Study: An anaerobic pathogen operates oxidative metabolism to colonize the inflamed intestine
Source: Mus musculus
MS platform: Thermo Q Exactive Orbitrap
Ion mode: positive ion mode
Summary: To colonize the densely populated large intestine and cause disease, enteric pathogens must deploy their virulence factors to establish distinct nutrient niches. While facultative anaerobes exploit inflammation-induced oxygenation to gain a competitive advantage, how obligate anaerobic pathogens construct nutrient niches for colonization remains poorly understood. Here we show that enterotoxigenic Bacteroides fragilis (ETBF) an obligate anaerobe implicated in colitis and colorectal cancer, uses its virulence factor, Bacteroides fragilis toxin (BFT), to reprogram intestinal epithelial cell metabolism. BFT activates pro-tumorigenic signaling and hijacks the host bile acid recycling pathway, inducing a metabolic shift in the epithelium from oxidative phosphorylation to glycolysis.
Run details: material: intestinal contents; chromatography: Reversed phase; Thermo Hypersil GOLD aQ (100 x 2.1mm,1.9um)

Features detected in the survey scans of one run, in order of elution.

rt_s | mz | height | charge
935 | 214.253 | 1.9e6 | 1
935 | 84.081 | 8.3e6 | -
936 | 74.096 | 5.7e6 | -
936 | 118.086 | 2.5e6 | -
936 | 356.243 | 7.5e5 | 1
937 | 90.526 | 8.2e5 | -
938 | 84.081 | 8.6e6 | -
938 | 83.061 | 2.1e6 | -
938 | 272.258 | 1.2e6 | 1
938 | 360.311 | 1.1e6 | 1
938 | 315.253 | 8.9e5 | 1
940 | 87.081 | 8.2e5 | -
941 | 83.061 | 1.7e6 | -
942 | 84.081 | 8.5e6 | -
942 | 230.248 | 7.2e6 | 1
942 | 118.086 | 2.4e6 | -
942 | 90.526 | 7.7e5 | -
942 | 92.037 | 7.4e5 | -
943 | 84.081 | 8.3e6 | -
943 | 84.081 | 8.1e6 | -
944 | 74.096 | 2.6e6 | -
944 | 84.081 | 8.4e6 | -
944 | 118.086 | 2.4e6 | -
945 | 84.081 | 8.5e6 | -
945 | 74.096 | 2.6e6 | -
945 | 118.086 | 2.3e6 | -
945 | 90.526 | 7.7e5 | -
946 | 84.081 | 8.2e6 | 1
946 | 84.081 | 8.4e6 | 1
947 | 83.061 | 1.9e6 | -
947 | 84.081 | 7.9e6 | -
948 | 83.061 | 2.0e6 | -
948 | 80.050 | 9.1e5 | -
948 | 84.081 | 8.4e6 | -
948 | 90.526 | 7.5e5 | -
949 | 74.096 | 2.5e6 | -
949 | 80.050 | 9.1e5 | -
950 | 84.081 | 8.0e6 | -
950 | 83.061 | 1.7e6 | -
950 | 84.081 | 8.6e6 | -
951 | 84.081 | 7.7e6 | -
951 | 90.526 | 7.5e5 | -
952 | 118.086 | 2.3e6 | -
953 | 74.096 | 2.4e6 | -
953 | 74.096 | 2.4e6 | -
953 | 90.526 | 7.9e5 | -
954 | 84.081 | 8.2e6 | -
954 | 118.086 | 2.3e6 | -
954 | 84.081 | 8.0e6 | -
955 | 84.081 | 8.7e6 | -
955 | 118.086 | 2.3e6 | -
956 | 83.061 | 2.0e6 | -
957 | 118.086 | 2.2e6 | -
957 | 84.081 | 8.7e6 | -
957 | 83.061 | 2.0e6 | -
957 | 80.050 | 9.5e5 | -
957 | 90.526 | 8.7e5 | -
958 | 84.081 | 8.4e6 | -
958 | 84.081 | 8.7e6 | -
958 | 74.096 | 2.4e6 | -
958 | 87.081 | 8.5e5 | -
959 | 84.081 | 8.0e6 | -
959 | 90.526 | 7.7e5 | -
960 | 74.096 | 2.5e6 | -
960 | 84.081 | 7.8e6 | -
961 | 83.061 | 1.6e6 | -
961 | 84.081 | 8.1e6 | -
962 | 84.081 | 7.7e6 | -
962 | 74.096 | 2.5e6 | -
963 | 118.086 | 2.2e6 | -
963 | 118.086 | 2.2e6 | -
963 | 74.096 | 2.1e6 | -
964 | 84.081 | 7.5e6 | -
964 | 84.081 | 8.6e6 | -
964 | 80.050 | 9.3e5 | -
965 | 74.096 | 1.7e6 | -
965 | 83.061 | 2.0e6 | 1
967 | 460.269 | 1.0e6 | 1
968 | 74.096 | 2.0e6 | -
968 | 90.526 | 8.4e5 | -
969 | 118.086 | 2.3e6 | -
969 | 84.081 | 8.7e6 | -
970 | 74.096 | 2.0e6 | -
970 | 118.086 | 2.3e6 | -
971 | 74.096 | 2.0e6 | -
974 | 84.081 | 8.2e6 | -
974 | 74.096 | 2.0e6 | -
974 | 302.305 | 3.2e6 | 1
974 | 84.081 | 8.4e6 | -
974 | 74.096 | 2.0e6 | -
975 | 83.061 | 2.1e6 | -
976 | 118.086 | 2.3e6 | -
976 | 74.096 | 2.0e6 | -
977 | 118.086 | 2.2e6 | -
977 | 84.081 | 8.5e6 | -
978 | 74.096 | 2.1e6 | -
978 | 80.050 | 9.9e5 | -
978 | 90.526 | 8.0e5 | -
978 | 318.300 | 2.1e6 | 1
979 | 74.096 | 2.2e6 | -
979 | 84.081 | 8.0e6 | -
980 | 83.061 | 1.9e6 | -
980 | 84.081 | 8.0e6 | -
980 | 118.086 | 2.2e6 | -
981 | 84.081 | 7.4e6 | -
981 | 118.086 | 2.2e6 | -
981 | 84.081 | 8.1e6 | -
982 | 90.526 | 8.2e5 | -
983 | 74.096 | 2.3e6 | -
984 | 83.061 | 2.1e6 | 1
984 | 84.081 | 8.5e6 | -
985 | 74.096 | 2.2e6 | -
985 | 80.050 | 1.1e6 | -
985 | 118.086 | 2.0e6 | -
986 | 118.086 | 2.1e6 | -
986 | 84.081 | 8.4e6 | -
986 | 83.061 | 2.1e6 | -
986 | 288.253 | 1.9e6 | 1
987 | 74.096 | 2.4e6 | -
987 | 371.327 | 1.1e6 | 1
987 | 80.050 | 1.0e6 | -
987 | 330.264 | 9.4e5 | 1
988 | 118.086 | 2.2e6 | -
989 | 84.081 | 7.7e6 | -
989 | 118.086 | 2.3e6 | -
992 | 84.081 | 7.4e6 | 1
993 | 74.096 | 2.6e6 | -
993 | 249.185 | 9.3e5 | 1
993 | 87.081 | 8.0e5 | -
993 | 90.526 | 8.0e5 | -
994 | 84.081 | 8.0e6 | -
994 | 74.096 | 2.7e6 | -
994 | 118.086 | 2.2e6 | -
994 | 357.279 | 1.4e6 | 1
994 | 302.232 | 8.4e5 | 1
996 | 92.037 | 8.8e5 | -
996 | 118.086 | 2.2e6 | -
997 | 84.081 | 8.5e6 | -
997 | 87.081 | 8.4e5 | -
998 | 300.290 | 4.5e6 | 1
998 | 118.086 | 2.4e6 | -
998 | 84.081 | 8.1e6 | -
999 | 426.261 | 1.9e6 | 1
999 | 74.096 | 3.6e6 | -
999 | 83.061 | 2.0e6 | -
1000 | 84.081 | 7.7e6 | -
1000 | 74.096 | 3.4e6 | -
1001 | 84.081 | 7.4e6 | 1
1001 | 83.061 | 1.9e6 | -
1002 | 84.081 | 7.8e6 | -
1002 | 118.086 | 2.2e6 | -
1003 | 83.061 | 2.0e6 | -
1003 | 74.096 | 3.5e6 | -
1003 | 90.526 | 8.0e5 | -
1004 | 83.061 | 1.7e6 | -
1004 | 83.061 | 1.9e6 | -
1005 | 90.526 | 7.4e5 | -
1005 | 84.081 | 7.7e6 | -
1005 | 74.096 | 3.6e6 | -
1005 | 92.037 | 8.6e5 | -
1005 | 203.143 | 8.3e5 | -
1006 | 83.061 | 2.0e6 | -
1006 | 118.086 | 2.2e6 | -
1006 | 90.526 | 8.2e5 | -
1007 | 74.096 | 3.7e6 | 1
1007 | 84.081 | 8.0e6 | -
1007 | 258.279 | 3.0e6 | 1
1007 | 118.086 | 2.1e6 | -
1007 | 90.526 | 7.7e5 | -
1008 | 84.081 | 7.8e6 | -
1008 | 84.081 | 7.9e6 | -
1008 | 74.096 | 3.8e6 | -
1009 | 83.061 | 2.2e6 | -
1009 | 118.086 | 2.1e6 | -
1009 | 74.096 | 3.6e6 | -
1010 | 84.081 | 7.1e6 | -
1010 | 92.037 | 8.1e5 | -
1010 | 74.096 | 3.7e6 | -
1011 | 118.086 | 2.3e6 | -
1011 | 74.096 | 3.5e6 | -
1011 | 84.081 | 6.8e6 | -
1012 | 74.096 | 3.7e6 | -
1012 | 80.050 | 1.1e6 | -
1012 | 84.081 | 7.4e6 | -
1012 | 83.061 | 1.9e6 | 1
1013 | 302.305 | 1.8e6 | 1
1013 | 83.061 | 1.9e6 | -
1014 | 83.061 | 2.0e6 | -
1015 | 90.526 | 7.4e5 | -
1015 | 84.081 | 7.4e6 | -
1016 | 84.081 | 7.3e6 | -
1016 | 74.096 | 3.8e6 | -
1016 | 92.037 | 8.5e5 | -
1017 | 84.081 | 7.5e6 | -
1018 | 74.096 | 3.8e6 | -
1018 | 74.096 | 3.6e6 | -
1018 | 118.086 | 2.1e6 | -
1019 | 74.096 | 3.6e6 | -
1019 | 84.081 | 7.6e6 | 1
1020 | 84.081 | 7.2e6 | -
1020 | 90.526 | 7.8e5 | -
1020 | 83.061 | 2.0e6 | -
1021 | 74.096 | 3.8e6 | -
1021 | 118.086 | 2.2e6 | -
1021 | 84.081 | 7.5e6 | -
1022 | 83.061 | 1.5e6 | -
1022 | 84.081 | 7.1e6 | -
1022 | 84.081 | 7.5e6 | -
1023 | 83.061 | 1.9e6 | -
1023 | 74.096 | 3.6e6 | -
1024 | 84.081 | 6.9e6 | -
1024 | 84.081 | 7.5e6 | -
1025 | 84.081 | 7.3e6 | -
1025 | 83.061 | 2.0e6 | 1
1026 | 84.081 | 7.7e6 | 1
1026 | 200.201 | 1.9e6 | 1
1026 | 83.061 | 2.0e6 | -
1027 | 90.526 | 7.9e5 | -
1029 | 74.096 | 4.1e6 | -
1029 | 83.061 | 2.1e6 | -
1029 | 84.081 | 7.7e6 | 1
1029 | 118.086 | 2.1e6 | -
1029 | 193.159 | 7.4e5 | 1
1029 | 87.081 | 9.0e5 | -
1029 | 90.526 | 7.9e5 | -
1030 | 84.081 | 7.9e6 | 1
1030 | 118.086 | 2.1e6 | -
1030 | 84.081 | 7.4e6 | -
1031 | 84.081 | 7.0e6 | -
1032 | 84.081 | 7.9e6 | -
1032 | 92.037 | 1.0e6 | -
1032 | 502.293 | 1.2e6 | 1
1034 | 84.081 | 8.1e6 | -
1034 | 74.096 | 3.8e6 | -
1034 | 83.061 | 2.2e6 | -
1035 | 90.526 | 8.5e5 | -
1035 | 74.096 | 3.6e6 | -
1036 | 193.159 | 1.2e6 | -
1036 | 90.526 | 7.9e5 | -
1037 | 440.277 | 1.2e6 | 1
1037 | 74.096 | 4.8e6 | 1
1037 | 92.037 | 9.7e5 | -
1037 | 90.526 | 7.4e5 | -
1037 | 193.159 | 1.5e6 | 1
1039 | 74.096 | 3.6e6 | -
1040 | 84.081 | 7.9e6 | 1
1041 | 74.096 | 3.8e6 | -
1041 | 83.061 | 2.1e6 | -
1041 | 84.081 | 7.5e6 | -
1041 | 267.172 | 1.0e6 | 1
1041 | 118.086 | 2.1e6 | -
1042 | 74.096 | 3.7e6 | -
1042 | 84.081 | 7.2e6 | -
1042 | 83.061 | 2.1e6 | -
1042 | 74.096 | 3.7e6 | -
1043 | 84.081 | 7.4e6 | -
1044 | 84.081 | 7.6e6 | -
1044 | 118.086 | 1.9e6 | -
1045 | 84.081 | 6.6e6 | -
1046 | 74.096 | 3.6e6 | -
1046 | 84.081 | 7.2e6 | -
1046 | 84.081 | 7.1e6 | -
1047 | 74.096 | 3.7e6 | -
1047 | 267.172 | 1.1e6 | 1
1047 | 74.096 | 3.8e6 | -
1048 | 84.081 | 7.1e6 | -
1048 | 118.086 | 2.1e6 | -
1048 | 482.332 | 8.8e5 | 1
1049 | 74.096 | 3.7e6 | -
1049 | 83.061 | 2.0e6 | -
1050 | 118.086 | 2.1e6 | -
1050 | 80.050 | 1.2e6 | -
1050 | 74.096 | 3.8e6 | -
1051 | 118.086 | 2.0e6 | -
1052 | 84.081 | 7.2e6 | 1
1052 | 83.061 | 1.9e6 | -
1052 | 520.340 | 1.0e6 | 1
1052 | 87.081 | 8.6e5 | -
1053 | 74.096 | 3.6e6 | -
1053 | 84.081 | 7.5e6 | -
1053 | 118.086 | 2.0e6 | -
1054 | 74.096 | 3.7e6 | -
1054 | 83.061 | 2.2e6 | -
1055 | 74.096 | 3.8e6 | -
1055 | 83.061 | 1.8e6 | -
1055 | 80.050 | 1.2e6 | -
1055 | 84.081 | 7.1e6 | -
1056 | 83.061 | 1.8e6 | -
1058 | 271.169 | 7.6e5 | 1
1058 | 84.081 | 6.6e6 | -
1058 | 74.096 | 3.8e6 | -
1058 | 118.086 | 2.0e6 | -
1059 | 83.061 | 1.8e6 | -
1060 | 74.096 | 4.1e6 | -
1060 | 83.061 | 2.1e6 | 1
1060 | 270.315 | 8.2e5 | 1
1060 | 118.086 | 2.2e6 | -
1061 | 83.061 | 2.1e6 | -
1062 | 118.086 | 2.0e6 | -
1062 | 84.081 | 7.1e6 | -
1063 | 83.061 | 1.7e6 | -
1064 | 84.081 | 7.1e6 | -
1064 | 118.086 | 2.0e6 | -
1064 | 74.096 | 3.7e6 | -
1065 | 84.081 | 6.9e6 | -
1066 | 84.081 | 7.2e6 | -
1066 | 92.037 | 9.9e5 | -
1067 | 84.081 | 7.4e6 | 1
1067 | 74.096 | 3.6e6 | -
1068 | 74.096 | 3.9e6 | -
1068 | 118.086 | 2.1e6 | -
1068 | 295.227 | 8.0e5 | 1
1068 | 74.096 | 3.8e6 | -
1070 | 74.096 | 3.8e6 | -
1070 | 83.061 | 2.1e6 | -
1070 | 118.086 | 2.1e6 | -
1071 | 84.081 | 6.8e6 | -
1071 | 118.086 | 1.9e6 | -
1072 | 74.096 | 3.8e6 | -
1073 | 304.300 | 3.1e6 | 1
1073 | 83.061 | 2.0e6 | -
1074 | 84.081 | 6.8e6 | -
1074 | 74.096 | 3.9e6 | -
1075 | 84.081 | 7.4e6 | -
1075 | 454.293 | 5.0e6 | 1
1075 | 80.050 | 1.4e6 | -
1075 | 92.037 | 1.1e6 | -
1076 | 74.096 | 4.1e6 | -
1076 | 118.086 | 2.0e6 | -
1076 | 111.020 | 7.5e5 | -
1077 | 74.096 | 4.2e6 | -
1078 | 84.081 | 6.2e6 | -
1078 | 74.096 | 4.0e6 | -
1078 | 118.086 | 2.0e6 | -
1079 | 295.227 | 8.1e5 | 1
1080 | 74.096 | 4.1e6 | -
1080 | 118.086 | 2.0e6 | -
1080 | 162.076 | 7.8e5 | -
1080 | 84.081 | 6.7e6 | -
1081 | 480.308 | 1.4e6 | 1
1081 | 84.081 | 6.4e6 | -
1082 | 84.081 | 5.8e6 | -
1083 | 74.096 | 3.4e6 | -
1083 | 118.086 | 1.9e6 | -
1083 | 84.081 | 5.9e6 | -
1084 | 84.081 | 6.8e6 | 1
1084 | 83.061 | 2.1e6 | -
1084 | 118.086 | 2.0e6 | -
1084 | 74.096 | 3.6e6 | -
1085 | 496.340 | 4.2e6 | 1
1085 | 80.050 | 1.4e6 | -
1085 | 84.081 | 6.8e6 | -
1086 | 74.096 | 3.7e6 | -
1086 | 83.061 | 1.9e6 | -
1087 | 111.020 | 8.8e5 | -
1087 | 84.081 | 6.8e6 | 1
1088 | 83.061 | 2.1e6 | -
1089 | 74.096 | 3.8e6 | -
1089 | 672.417 | 2.8e6 | 1
1089 | 677.372 | 8.8e5 | 1
1090 | 118.086 | 2.2e6 | -
1091 | 84.081 | 6.2e6 | 1
1091 | 162.076 | 8.2e5 | -
1091 | 74.096 | 3.8e6 | 1
1091 | 118.086 | 2.1e6 | -
1091 | 92.037 | 1.0e6 | -
1091 | 84.081 | 6.2e6 | -
1091 | 111.020 | 9.3e5 | -
1091 | 149.023 | 8.1e5 | -
1092 | 279.159 | 2.7e6 | 1
1092 | 83.061 | 2.0e6 | -
1092 | 84.081 | 6.1e6 | -
1092 | 324.217 | 1.2e6 | -
1093 | 74.096 | 3.9e6 | -
1093 | 80.050 | 1.4e6 | -
1094 | 84.081 | 6.9e6 | -
1094 | 83.061 | 2.1e6 | -
1094 | 118.086 | 1.9e6 | -
1094 | 74.096 | 3.7e6 | -
1094 | 480.309 | 1.0e6 | 1
1095 | 149.023 | 8.0e5 | -
1095 | 74.096 | 3.8e6 | -
1096 | 92.037 | 1.0e6 | -
1096 | 149.023 | 1.0e6 | 1
1096 | 84.081 | 6.7e6 | -
1097 | 84.081 | 6.8e6 | -
1097 | 74.096 | 3.7e6 | -
1097 | 118.086 | 1.7e6 | -
1098 | 83.061 | 2.1e6 | 1
1098 | 80.050 | 1.4e6 | -
1099 | 84.081 | 5.9e6 | -
1099 | 92.037 | 9.5e5 | -
1099 | 118.086 | 1.9e6 | -
1100 | 74.096 | 3.9e6 | -
1100 | 80.050 | 1.5e6 | -
1101 | 83.061 | 2.1e6 | -
1101 | 84.081 | 6.4e6 | -
1101 | 118.086 | 1.8e6 | -
1102 | 74.096 | 3.8e6 | -
1103 | 84.081 | 6.0e6 | -
